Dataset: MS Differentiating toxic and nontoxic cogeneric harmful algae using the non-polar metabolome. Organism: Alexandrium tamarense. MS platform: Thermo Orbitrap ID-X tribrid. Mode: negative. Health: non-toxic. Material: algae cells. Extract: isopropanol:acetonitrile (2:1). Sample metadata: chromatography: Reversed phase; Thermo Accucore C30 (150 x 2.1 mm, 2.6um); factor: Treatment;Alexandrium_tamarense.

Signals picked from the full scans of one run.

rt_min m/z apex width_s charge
5.45 968.514 1.2e5 8 -
5.45 156.981 1.1e5 13 -
5.45 987.543 1.1e5 4 -
5.45 866.485 9.5e4 4 -
5.45 159.979 8.2e4 10 -
5.45 791.545 5.0e5 6 1
5.45 691.599 3.1e5 6 1
5.45 975.533 1.9e5 6 -
5.45 923.519 1.7e5 7 1
5.45 924.514 1.7e5 6 1
5.45 818.564 1.2e5 3 -
5.45 533.043 1.1e5 10 -
5.45 898.666 1.0e5 4 -
5.45 864.483 9.5e4 7 -
5.45 172.830 8.7e4 4 -
5.46 913.534 5.1e5 5 1
5.46 467.284 2.7e5 6 -
5.46 159.975 2.3e5 6 -
5.46 1289.905 1.8e5 3 1
5.46 719.622 1.3e5 6 -
5.46 367.358 9.0e4 5 -
5.46 1061.500 8.7e4 3 -
5.47 701.492 4.9e5 4 1
5.47 711.520 4.7e5 4 1
5.47 825.498 4.4e5 7 1
5.47 735.589 1.5e5 3 1
5.48 1762.095 2.5e5 4 1
5.49 761.605 3.2e5 4 -
5.49 633.557 2.4e5 4 1
5.49 1059.493 2.0e5 7 1
5.49 1011.570 1.8e5 4 1
5.49 1380.022 1.7e5 4 1
5.49 981.523 1.7e5 10 1
5.49 1273.873 1.3e5 3 1
5.49 351.008 1.3e5 4 -
5.49 1127.481 1.1e5 3 1
5.49 1618.036 1.1e5 2 -
5.49 830.539 9.4e4 4 1
5.49 1020.503 9.3e4 4 -
5.49 1025.550 8.7e4 4 -
